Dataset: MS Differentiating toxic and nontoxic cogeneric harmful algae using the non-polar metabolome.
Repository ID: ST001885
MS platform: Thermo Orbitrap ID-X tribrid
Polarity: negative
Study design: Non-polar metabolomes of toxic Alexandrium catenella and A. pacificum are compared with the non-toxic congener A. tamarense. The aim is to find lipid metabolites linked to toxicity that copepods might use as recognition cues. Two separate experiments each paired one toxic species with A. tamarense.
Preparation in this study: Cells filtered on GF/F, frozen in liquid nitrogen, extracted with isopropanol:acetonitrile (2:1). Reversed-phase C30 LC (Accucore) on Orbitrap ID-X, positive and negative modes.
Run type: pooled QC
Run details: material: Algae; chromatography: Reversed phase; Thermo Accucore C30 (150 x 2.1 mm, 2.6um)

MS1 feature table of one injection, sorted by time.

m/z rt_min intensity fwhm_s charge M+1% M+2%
291.197 1.45 5.9e5 8 - - -
293.213 1.45 4.6e5 8 1 21 -
485.313 1.45 2.4e5 22 - - -
277.145 1.45 1.8e5 8 - - -
835.467 1.45 1.2e5 4 - - -
623.256 1.45 1.2e5 7 - - -
567.353 1.45 1.1e5 24 - - -
821.452 1.46 6.6e5 4 1 45 12
395.280 1.46 4.6e5 17 - - -
510.280 1.46 1.8e5 9 - - -
558.328 1.46 1.7e5 8 - - -
635.214 1.46 1.3e5 5 - - -
1016.617 1.46 1.1e5 6 1 52 -
365.269 1.46 1.1e5 11 - - -
495.334 1.47 2.2e5 32 - - -
481.318 1.47 2.1e5 25 - - -
1097.713 1.47 1.9e5 7 1 65 -
745.436 1.47 1.5e5 9 1 45 -
557.369 1.47 1.2e5 43 - - -
415.318 1.47 1.1e5 6 - - -
321.174 1.48 5.8e5 8 - - -
747.372 1.48 2.1e5 9 1 33 -
428.310 1.48 1.5e5 27 - - -
323.169 1.48 1.4e5 9 - - -
292.200 1.48 1.4e5 6 - - -
471.333 1.48 1.3e5 29 - - -
547.269 1.49 6.8e5 7 - - -
612.953 1.49 5.2e5 10 1 17 -
170.833 1.49 4.9e5 36 - - -
478.272 1.49 4.9e5 9 1 25 -
168.836 1.49 3.6e5 3 - - -
172.830 1.49 3.3e5 9 - - -
549.267 1.49 2.9e5 3 - - -
469.237 1.49 2.1e5 11 - - -
172.832 1.49 1.6e5 2 - - -
315.196 1.49 1.2e5 7 - - -
559.302 1.50 6.2e5 8 1 21 -
229.181 1.50 1.6e5 12 - - -
173.435 1.50 1.3e5 9 - - -
279.164 1.50 1.2e5 7 - - -
627.375 1.50 1.2e5 26 - - -
405.017 1.50 1.1e5 33 - - -
312.168 1.50 1.1e5 11 - - -
721.365 1.51 1.5e5 8 - - -
379.156 1.51 1.3e5 8 - - -
233.155 1.51 1.2e5 4 - - -
580.349 1.52 6.5e5 8 1 30 -
419.221 1.52 2.4e5 7 - - -
574.286 1.52 1.2e5 7 - - -
423.007 1.52 1.1e5 29 - - -
204.989 1.52 1.1e5 13 - - -
823.467 1.53 4.6e5 7 1 54 -
511.292 1.53 2.6e5 8 - - -
422.255 1.53 2.0e5 7 - - -
541.340 1.53 2.0e5 32 1 28 -
420.229 1.53 1.3e5 8 - - -
391.001 1.53 1.1e5 37 - - -
289.181 1.54 5.8e5 7 - - -
671.274 1.54 4.1e5 7 1 36 -
671.349 1.54 3.5e5 8 1 31 -
1018.633 1.54 2.6e5 7 1 52 -
556.349 1.54 2.4e5 8 - - -
548.273 1.54 1.8e5 7 - - -
625.284 1.55 5.4e5 8 1 32 -
574.320 1.56 2.4e5 7 1 38 -
403.226 1.56 1.4e5 9 - - -
641.390 1.56 1.1e5 23 - - -
409.296 1.57 5.7e5 16 - - -
446.313 1.57 5.6e5 7 1 24 -
772.504 1.57 4.6e5 6 1 35 -
538.751 1.57 3.4e5 7 - - -
546.743 1.57 3.0e5 7 1 23 -
496.306 1.57 2.8e5 6 - - -
555.353 1.57 1.8e5 42 - - -
537.345 1.57 1.4e5 11 - - -
933.434 1.57 1.2e5 9 - - -
490.243 1.57 1.1e5 6 - - -
967.669 1.58 2.9e5 6 1 58 -
1025.479 1.58 1.2e5 10 - - -
497.274 1.59 1.6e5 8 - - -
481.258 1.59 1.1e5 8 - - -
1067.701 1.60 1.4e5 7 - - -
463.217 1.61 3.4e5 11 1 28 -
359.222 1.61 2.2e5 13 - - -
410.299 1.61 1.5e5 16 - - -
484.337 1.61 1.4e5 34 - - -
353.200 1.62 4.8e5 8 1 20 -
295.228 1.62 1.5e5 8 - - -
477.271 1.62 1.4e5 6 - - -
881.418 1.62 1.3e5 9 1 60 -
341.212 1.62 4.2e5 9 1 29 -
1098.717 1.62 1.1e5 4 - - -
383.223 1.63 2.6e5 7 1 24 -
419.032 1.63 1.1e5 30 - - -
707.344 1.64 5.2e5 7 1 62 -
273.017 1.64 1.1e5 35 - - -
373.010 1.65 1.6e5 81 - - -
895.434 1.66 1.4e5 6 1 57 -
249.150 1.67 1.4e5 6 - - -
466.295 1.67 1.3e5 7 - - -
